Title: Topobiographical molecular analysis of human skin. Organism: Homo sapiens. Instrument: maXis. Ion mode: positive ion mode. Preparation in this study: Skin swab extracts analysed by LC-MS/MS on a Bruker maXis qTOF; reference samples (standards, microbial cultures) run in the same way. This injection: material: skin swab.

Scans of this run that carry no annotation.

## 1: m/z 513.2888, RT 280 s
97.062[57],
107.084[59],
114.966[57],
121.100[100],
131.086[62],
137.094[65],
143.102[57],
149.131[51],
155.107[51],
169.125[59],
173.138[57],
180.098[54],
192.051[57],
196.078[57],
225.153[51],
239.160[54],
244.119[70],
247.162[54],
255.141[54],
258.246[54],
261.188[62],
283.163[57],
318.107[62],
329.214[62],
391.173[73],
423.284[54],
443.283[54],
508.000[54]

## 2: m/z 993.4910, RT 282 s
111.045[66],
120.051[66],
133.060[93],
155.069[66],
157.101[72],
176.115[76],
214.122[79],
226.067[100],
315.149[72],
421.175[76],
424.069[69],
431.177[66],
432.264[69],
441.234[76],
447.185[66],
450.867[69],
461.282[66],
477.199[66],
487.346[69],
568.374[69],
607.262[76],
621.724[66],
769.402[66],
778.390[69],
822.234[69],
837.394[66],
905.411[83],
991.743[69]

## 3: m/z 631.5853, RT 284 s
94.067[6],
95.080[5],
107.084[7],
118.080[6],
171.117[5],
209.082[5],
227.125[6],
230.757[6],
250.251[12],
251.258[7],
253.265[6],
260.238[8],
263.233[5],
278.246[7],
280.262[13],
281.268[12],
298.272[15],
309.276[5],
316.284[100],
317.286[33],
331.196[6],
346.212[5],
447.227[5],
489.363[5],
595.305[6],
600.054[6],
611.363[5],
629.355[8]

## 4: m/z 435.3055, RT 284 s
91.052[47],
107.084[51],
119.084[49],
122.040[40],
123.039[45],
139.048[100],
154.096[51],
177.092[45],
196.064[53],
221.117[57],
233.080[40],
270.060[49],
284.124[43],
299.192[40],
349.215[49],
363.191[45],
409.341[47],
414.249[38],
415.227[43],
417.247[40],
417.276[43],
433.212[55],
433.250[66],
433.311[43]

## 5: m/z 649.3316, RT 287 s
95.053[10],
105.034[11],
111.045[44],
113.060[10],
123.046[10],
127.079[23],
131.086[10],
155.070[100],
156.042[12],
156.074[20],
173.081[26],
174.118[11],
175.072[13],
199.098[10],
217.107[24],
218.109[10],
246.146[10],
265.100[10],
265.139[15],
287.169[21],
308.036[11],
337.104[26],
339.219[11],
389.180[11],
394.736[10],
432.272[10],
475.914[10],
605.279[19]

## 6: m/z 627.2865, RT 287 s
109.064[40],
117.071[58],
123.081[56],
155.066[54],
211.827[44],
227.108[48],
251.121[52],
251.181[40],
254.253[44],
263.162[40],
272.257[62],
283.173[40],
288.916[40],
293.211[40],
299.058[42],
319.212[48],
337.135[40],
351.159[40],
356.231[48],
362.873[40],
365.191[40],
385.141[42],
455.183[50],
553.266[42],
559.353[44],
604.949[42],
625.305[100],
625.408[46]

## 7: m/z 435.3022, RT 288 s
97.065[49],
109.066[43],
121.039[45],
133.097[49],
139.050[100],
196.016[45],
207.097[47],
267.131[51],
271.090[45],
288.167[45],
296.112[43],
303.045[45],
310.158[43],
341.063[40],
372.058[40],
389.319[40],
415.375[28],
419.277[55],
419.349[40],
433.155[34],
433.216[70],
433.257[36]

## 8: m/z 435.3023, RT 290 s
127.110[6],
129.068[10],
141.123[10],
147.079[6],
165.053[12],
165.089[8],
169.022[7],
178.059[9],
195.135[6],
202.064[7],
204.888[7],
239.079[8],
262.076[8],
281.153[8],
289.071[10],
291.197[9],
292.197[6],
318.064[8],
330.072[10],
340.182[6],
345.056[6],
373.049[10],
374.055[7],
387.066[12],
392.239[8],
418.131[7],
433.149[100],
433.248[10]

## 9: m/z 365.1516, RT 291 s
110.075[75],
131.084[100],
242.888[59],
253.220[75],
263.204[81],
311.223[63],
329.205[66],
363.172[56],
363.214[59],
363.260[63]

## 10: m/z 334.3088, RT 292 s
105.034[22],
106.041[8],
109.060[8],
120.909[7],
121.099[8],
144.076[9],
149.059[72],
150.063[12],
152.995[7],
181.078[8],
181.123[11],
203.062[7],
234.198[8],
238.262[12],
251.237[8],
255.106[9],
279.231[8],
286.118[11],
292.139[9],
293.136[11],
297.244[8],
298.276[21],
299.250[8],
316.285[100],
317.283[23],
325.669[9],
331.217[8],
332.316[10]

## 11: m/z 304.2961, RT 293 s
113.097[20],
123.118[16],
125.101[22],
131.088[21],
137.027[18],
137.092[16],
163.073[16],
189.095[20],
203.910[16],
234.192[20],
239.250[16],
240.101[16],
243.120[17],
244.987[17],
251.240[19],
252.229[14],
257.266[13],
263.079[17],
268.262[85],
269.266[25],
285.277[13],
286.272[100],
287.276[22],
287.320[16],
288.288[25],
302.190[11],
302.281[16]

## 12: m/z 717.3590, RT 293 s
105.073[92],
111.041[88],
121.106[84],
185.046[76],
227.120[80],
254.132[76],
261.076[80],
275.174[88],
277.097[88],
302.101[84],
304.289[76],
308.203[76],
319.154[80],
347.170[80],
369.199[80],
380.231[60],
465.244[60],
470.327[80],
483.227[84],
512.775[80],
519.536[76],
636.274[92],
643.395[80],
707.427[100],
714.164[80],
714.263[60],
715.025[84],
715.348[100]

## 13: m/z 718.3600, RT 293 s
149.061[85],
193.055[81],
204.075[81],
219.100[85],
220.025[81],
243.027[73],
245.061[81],
245.136[100],
251.099[77],
257.152[96],
265.139[77],
297.163[73],
310.186[73],
337.156[77],
346.956[73],
349.207[85],
379.179[77],
387.247[85],
406.194[73],
415.223[73],
428.198[73],
435.239[77],
436.237[73],
446.953[73],
506.777[96],
666.355[81],
683.351[100],
716.332[96]

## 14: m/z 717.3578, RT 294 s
93.072[73],
110.102[70],
129.093[67],
173.078[87],
178.059[77],
215.043[70],
219.141[77],
225.126[73],
245.089[70],
283.080[67],
289.295[73],
294.280[67],
304.284[100],
337.091[73],
388.206[77],
402.221[70],
455.230[70],
479.782[97],
498.957[80],
499.735[83],
539.824[73],
597.344[73],
601.219[80],
650.809[73],
677.414[77],
707.448[80],
714.373[87],
715.418[77]

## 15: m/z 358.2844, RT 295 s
95.085[6],
105.035[5],
113.072[16],
114.056[4],
115.085[10],
125.054[3],
127.081[3],
133.062[3],
135.046[3],
142.081[4],
159.076[100],
160.077[6],
163.075[24],
164.078[4],
165.168[3],
183.175[6],
184.180[3],
193.127[3],
200.204[5],
254.242[4],
283.116[3],
295.233[5],
297.255[4],
323.224[8],
324.271[3],
341.242[57],
342.245[23],
356.280[3]

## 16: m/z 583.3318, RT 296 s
97.103[43],
99.044[45],
101.064[39],
125.094[61],
138.092[41],
142.069[39],
147.082[50],
149.092[45],
153.093[50],
175.093[46],
226.195[37],
227.132[39],
227.156[37],
269.212[45],
280.094[37],
286.182[39],
305.168[66],
315.940[43],
347.207[39],
375.194[39],
457.226[41],
492.194[39],
509.193[43],
545.323[48],
563.512[43],
565.335[41],
581.286[71],
581.330[100]

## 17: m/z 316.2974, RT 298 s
102.054[10],
105.034[14],
106.035[15],
138.134[14],
139.045[12],
149.060[87],
149.131[10],
150.062[18],
153.130[11],
157.087[11],
170.153[12],
175.149[13],
200.040[11],
213.099[13],
219.211[16],
245.228[13],
251.222[11],
252.241[15],
254.245[19],
262.250[13],
268.261[14],
271.185[11],
276.889[11],
280.263[83],
281.262[24],
288.170[11],
298.273[100],
299.274[14]

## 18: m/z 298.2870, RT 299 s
95.086[5],
101.058[8],
105.032[5],
107.089[9],
109.103[6],
117.088[4],
123.112[5],
137.129[5],
151.148[5],
153.132[4],
163.076[8],
174.160[5],
177.092[5],
201.186[4],
209.191[6],
235.951[5],
239.236[17],
240.246[7],
241.066[5],
246.090[5],
250.252[19],
257.248[49],
258.250[11],
263.258[8],
275.258[14],
280.265[100],
281.266[29],
283.167[5]

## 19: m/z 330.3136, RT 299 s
94.067[5],
95.083[4],
97.062[5],
97.101[5],
105.034[4],
106.064[4],
111.114[4],
121.084[5],
130.048[6],
133.099[4],
139.007[5],
141.094[4],
149.059[9],
150.063[5],
171.098[4],
178.136[4],
211.202[7],
228.237[5],
264.268[16],
265.165[5],
265.270[7],
278.257[4],
282.287[6],
293.228[4],
294.279[100],
295.281[23],
296.288[6],
312.286[16]

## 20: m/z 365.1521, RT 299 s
119.084[100],
190.058[65],
193.163[54],
199.141[68],
243.097[38],
263.087[62],
290.148[62],
321.249[51],
330.187[51],
349.252[51],
351.336[70],
363.176[89],
363.212[65]

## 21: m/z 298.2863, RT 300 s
95.085[5],
109.101[11],
111.045[7],
117.091[9],
123.116[6],
124.122[6],
133.097[8],
135.119[7],
143.109[5],
145.123[5],
157.126[5],
163.076[19],
164.078[7],
177.116[6],
183.157[5],
201.182[8],
239.158[7],
239.237[25],
257.246[99],
258.248[21],
259.081[5],
262.252[11],
275.257[28],
276.269[7],
279.227[9],
280.263[100],
281.265[20],
282.272[7]

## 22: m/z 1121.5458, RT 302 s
119.084[67],
122.106[56],
129.077[64],
141.092[56],
143.071[69],
205.122[75],
227.174[64],
244.039[58],
255.056[56],
277.183[58],
375.090[53],
411.198[53],
461.222[58],
476.166[61],
477.234[56],
519.315[64],
521.310[56],
546.618[61],
585.278[67],
592.292[56],
691.307[58],
693.363[56],
888.413[56],
1033.421[72],
1092.637[58],
1117.533[100],
1118.540[75],
1118.599[64]

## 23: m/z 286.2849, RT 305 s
97.063[4],
102.064[3],
110.113[4],
111.114[6],
119.049[4],
121.103[4],
123.116[6],
135.119[4],
143.090[4],
153.090[4],
163.144[4],
167.176[3],
184.168[4],
187.170[5],
207.171[4],
227.078[5],
227.165[4],
227.195[4],
238.253[13],
239.257[4],
240.261[6],
240.915[4],
250.252[8],
251.254[5],
266.261[4],
268.263[100],
269.267[20],
270.260[4]

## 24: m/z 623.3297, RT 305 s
101.062[86],
107.082[68],
135.116[68],
139.111[86],
156.079[82],
166.093[82],
173.133[68],
209.080[100],
227.129[93],
233.080[71],
265.197[68],
277.173[68],
290.917[68],
303.104[68],
307.889[79],
338.128[89],
349.177[79],
363.169[75],
373.221[71],
417.158[71],
497.205[71],
542.090[79],
549.270[100],
584.008[79],
585.333[86],
608.343[71],
609.318[71],
621.395[100]

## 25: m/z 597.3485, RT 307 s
97.103[25],
107.076[25],
125.093[39],
135.077[23],
183.074[23],
210.164[22],
213.117[25],
228.137[26],
231.090[25],
239.154[24],
245.071[25],
337.105[43],
337.202[23],
341.192[22],
345.203[22],
353.138[24],
363.207[24],
365.096[24],
372.235[24],
373.186[26],
379.214[23],
397.209[24],
413.224[22],
437.214[33],
443.690[26],
559.348[49],
579.365[27],
595.345[100]

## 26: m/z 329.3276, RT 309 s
94.072[5],
105.034[14],
105.071[5],
116.905[5],
131.989[6],
138.097[5],
145.102[5],
149.058[18],
173.076[5],
184.214[5],
194.200[5],
251.200[5],
261.793[5],
262.128[6],
264.030[6],
268.263[100],
269.267[22],
270.281[5],
272.126[5],
273.206[7],
277.213[6],
279.243[7],
286.279[5],
287.152[6],
295.229[8],
304.289[10],
321.170[5],
327.081[8]

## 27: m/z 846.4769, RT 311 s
107.086[9],
119.085[41],
120.088[6],
129.054[4],
133.064[2],
135.080[20],
136.082[4],
281.137[4],
282.139[2],
415.211[100],
416.214[27],
417.214[7],
432.237[33],
433.239[9],
435.200[2],
435.249[5],
435.278[3],
437.194[72],
438.196[3],
808.009[4]

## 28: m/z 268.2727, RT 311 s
105.034[43],
105.071[40],
109.098[40],
116.064[49],
125.096[43],
135.083[57],
149.095[45],
162.102[53],
169.051[62],
178.054[47],
212.007[40],
227.086[62],
236.092[49],
237.085[43],
239.082[60],
245.097[100],
251.200[32],
254.094[43],
266.121[51]

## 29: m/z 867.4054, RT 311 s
119.085[3],
133.062[3],
184.065[3],
189.040[4],
194.003[3],
237.125[3],
268.264[6],
299.147[3],
308.224[3],
393.308[5],
416.224[3],
423.206[3],
426.759[3],
436.187[3],
437.199[4],
450.234[3],
451.233[5],
451.262[3],
451.311[6],
453.166[100],
454.170[24],
455.167[15],
455.246[4],
456.164[4],
478.325[3],
669.052[3],
671.364[3],
848.523[3]

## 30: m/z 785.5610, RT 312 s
120.084[3],
121.099[2],
171.101[2],
268.263[100],
269.265[19],
313.194[2],
337.200[3],
349.200[2],
367.245[2],
367.874[3],
371.327[96],
372.221[3],
372.328[21],
372.733[2],
373.329[8],
398.473[2],
415.209[6],
432.238[3],
437.190[3],
438.182[5]

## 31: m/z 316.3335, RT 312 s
97.093[38],
105.033[29],
106.086[38],
109.101[34],
113.059[38],
113.095[43],
149.058[100],
150.070[33],
174.903[38],
211.932[36],
221.191[34],
222.135[33],
269.265[28],
270.102[36],
279.227[53],
280.234[31],
282.272[29],
296.231[52],
298.247[38],
313.331[41],
314.318[55]

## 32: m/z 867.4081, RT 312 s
119.082[6],
131.086[6],
147.084[7],
149.097[6],
151.114[7],
155.033[9],
166.078[7],
184.076[6],
205.048[6],
251.124[7],
252.143[6],
266.059[7],
340.135[6],
437.197[9],
437.255[7],
438.196[7],
449.294[13],
451.239[7],
452.968[7],
453.167[100],
453.235[6],
454.170[44],
454.346[8],
455.168[22],
469.495[6],
659.266[7],
849.439[6],
867.411[7]

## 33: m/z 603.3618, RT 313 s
97.102[3],
107.085[3],
125.097[10],
136.085[2],
153.093[6],
171.101[5],
189.113[4],
227.128[37],
228.130[10],
245.138[5],
365.132[2],
379.208[2],
397.222[51],
397.323[2],
398.225[14],
415.232[100],
416.234[27],
417.239[4],
549.307[7],
550.304[4],
567.315[46],
568.318[16],
569.319[6],
585.327[38],
586.329[11],
587.333[2]

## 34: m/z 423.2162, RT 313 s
119.084[62],
130.052[73],
147.075[65],
169.125[68],
177.098[59],
205.085[100],
227.163[54],
239.132[51],
248.174[59],
295.237[54],
301.217[54],
325.209[49],
331.229[51],
332.156[62],
380.136[57],
387.178[49],
404.229[68],
421.224[84],
421.298[46]

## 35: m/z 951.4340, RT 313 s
119.084[42],
147.075[48],
161.056[38],
180.103[44],
193.088[38],
209.047[48],
220.119[48],
227.171[40],
235.097[44],
243.139[42],
245.130[40],
275.118[38],
287.007[44],
305.128[42],
321.022[38],
336.146[40],
391.193[44],
417.211[40],
481.304[42],
491.216[48],
535.327[44],
545.117[40],
647.242[40],
895.517[40],
907.407[100],
908.403[54],
947.433[42],
948.424[50]

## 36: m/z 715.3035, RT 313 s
95.051[9],
105.071[10],
109.064[9],
117.031[15],
123.079[9],
132.094[10],
137.060[9],
143.107[9],
145.028[36],
146.034[10],
149.059[9],
150.065[8],
157.097[8],
171.080[8],
177.054[100],
178.060[12],
183.104[9],
203.107[26],
207.140[8],
247.060[9],
327.163[26],
333.142[10],
353.099[24],
391.165[9],
415.228[9],
545.336[8],
712.401[14],
713.436[9]

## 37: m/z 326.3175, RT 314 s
93.072[8],
97.099[7],
109.101[7],
111.079[8],
125.094[7],
126.092[7],
135.114[7],
177.048[7],
178.097[7],
192.997[7],
195.180[8],
209.191[7],
220.087[8],
229.081[9],
234.156[7],
248.244[7],
267.232[7],
267.269[11],
268.271[10],
271.143[8],
278.280[7],
285.277[100],
286.281[11],
291.284[7],
303.285[9],
304.312[8],
308.295[40],
309.301[10]

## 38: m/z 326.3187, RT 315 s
95.085[8],
97.066[8],
99.082[7],
109.101[7],
111.081[7],
111.117[7],
123.087[7],
133.083[7],
143.088[7],
165.093[8],
185.154[8],
192.100[7],
194.090[8],
204.109[7],
207.051[8],
228.165[7],
249.256[11],
277.889[7],
278.283[9],
285.278[100],
286.280[12],
291.226[11],
303.289[22],
304.295[7],
308.294[44],
309.168[7],
309.301[8],
324.164[10]

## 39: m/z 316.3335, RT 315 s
95.049[39],
105.033[59],
106.088[39],
109.101[37],
135.030[42],
149.059[100],
150.064[68],
155.144[32],
163.075[85],
164.080[64],
173.117[66],
261.220[27],
263.231[36],
269.267[37],
278.222[32],
279.232[53],
281.217[29],
282.209[37],
283.194[37],
297.216[29],
306.029[32],
314.331[32]

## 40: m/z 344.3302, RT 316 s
94.063[6],
95.084[5],
105.032[27],
106.065[6],
109.064[10],
109.100[5],
121.102[6],
129.063[8],
130.050[9],
147.079[6],
154.056[5],
163.075[58],
164.077[18],
225.224[16],
226.227[6],
242.252[8],
264.072[5],
272.208[5],
278.287[17],
279.288[8],
308.294[100],
309.296[31],
310.300[13],
326.229[7],
326.303[13],
327.073[5],
328.312[7],
342.302[5]

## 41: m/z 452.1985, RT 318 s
121.106[32],
133.101[30],
153.093[33],
155.070[90],
163.038[33],
173.081[32],
217.108[33],
236.082[68],
241.159[33],
251.078[100],
252.088[54],
273.065[32],
289.170[55],
291.076[57],
291.199[32],
316.155[35],
361.115[96],
362.126[45],
389.172[33],
417.195[35],
434.247[32],
437.293[39],
443.727[35],
444.194[49],
444.699[51],
445.200[35],
447.076[32],
449.237[46]

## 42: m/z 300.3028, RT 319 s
109.103[2],
121.102[3],
211.202[2],
239.241[2],
243.089[2],
252.269[10],
253.274[4],
257.246[13],
258.247[4],
264.269[6],
265.258[2],
275.256[3],
282.279[100],
283.281[23],
284.282[3]

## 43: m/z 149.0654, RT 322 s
105.033[100],
106.037[15],
143.171[4]

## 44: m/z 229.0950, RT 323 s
95.047[15],
105.034[81],
106.039[23],
108.020[17],
128.968[18],
141.052[20],
145.929[24],
151.038[100],
152.044[15],
153.995[17],
163.941[13],
164.975[18],
182.988[17],
188.084[16],
191.151[16],
195.102[22],
197.016[13],
204.055[17],
209.979[22],
212.123[19],
212.989[16],
215.024[15],
227.126[17]

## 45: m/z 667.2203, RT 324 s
105.032[3],
107.080[3],
118.077[3],
120.086[3],
149.060[5],
160.990[3],
171.005[4],
185.996[3],
192.031[3],
227.126[3],
237.103[4],
241.115[4],
305.240[3],
307.164[3],
324.135[3],
342.096[3],
348.171[4],
353.078[100],
354.081[24],
355.078[11],
407.248[3],
415.053[3],
466.008[3],
466.691[3],
493.258[3],
505.239[4],
507.219[3],
607.274[3]

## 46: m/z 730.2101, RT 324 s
97.067[7],
105.033[21],
137.092[7],
149.060[33],
156.111[7],
179.003[13],
215.028[9],
238.035[8],
256.041[8],
266.066[8],
271.094[8],
297.136[8],
309.076[8],
316.318[12],
337.110[17],
415.049[10],
416.065[38],
417.071[18],
419.238[9],
434.075[100],
435.077[27],
436.083[8],
449.744[8],
468.273[8],
507.736[8],
532.972[9],
541.302[8],
565.258[8]

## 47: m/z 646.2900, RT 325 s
105.034[9],
149.060[59],
150.062[7],
315.122[28],
316.127[5],
332.149[6],
332.314[7],
333.153[2],
337.105[100]

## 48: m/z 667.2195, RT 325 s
99.044[10],
105.071[8],
125.065[10],
140.969[8],
145.051[11],
149.129[8],
177.114[8],
191.145[8],
220.975[8],
242.104[8],
243.139[10],
333.211[8],
337.105[23],
338.109[15],
351.128[13],
352.212[9],
353.080[100],
354.080[27],
355.070[8],
376.119[9],
387.203[8],
415.041[8],
422.086[8],
498.234[9],
511.757[12],
520.262[10],
646.540[8],
665.407[11]

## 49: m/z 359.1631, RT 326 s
105.033[44],
106.038[10],
109.068[7],
110.075[6],
121.099[7],
127.108[6],
149.026[5],
149.059[100],
150.064[19],
163.076[52],
164.078[5],
165.095[6],
168.100[6],
191.107[6],
195.004[6],
235.166[6],
241.109[8],
275.026[6],
307.185[6],
323.225[7],
326.143[6],
342.250[6],
343.242[10]

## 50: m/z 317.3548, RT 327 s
105.035[31],
106.035[11],
139.150[6],
149.060[100],
150.062[24],
153.127[9],
177.086[7],
184.057[7],
210.059[7],
219.214[7],
244.212[7],
245.136[9],
245.230[6],
246.236[6],
247.874[9],
253.251[7],
279.223[8],
284.104[7],
298.311[6],
299.285[8]

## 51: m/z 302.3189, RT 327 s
109.100[6],
111.114[5],
121.967[5],
134.834[7],
135.120[7],
149.124[6],
176.004[5],
191.079[6],
219.035[5],
233.201[7],
234.018[6],
240.243[6],
240.272[7],
254.186[5],
254.287[8],
266.284[16],
267.265[5],
267.290[5],
268.286[5],
277.266[6],
282.277[11],
284.295[100],
285.295[31],
286.276[4],
300.281[6]
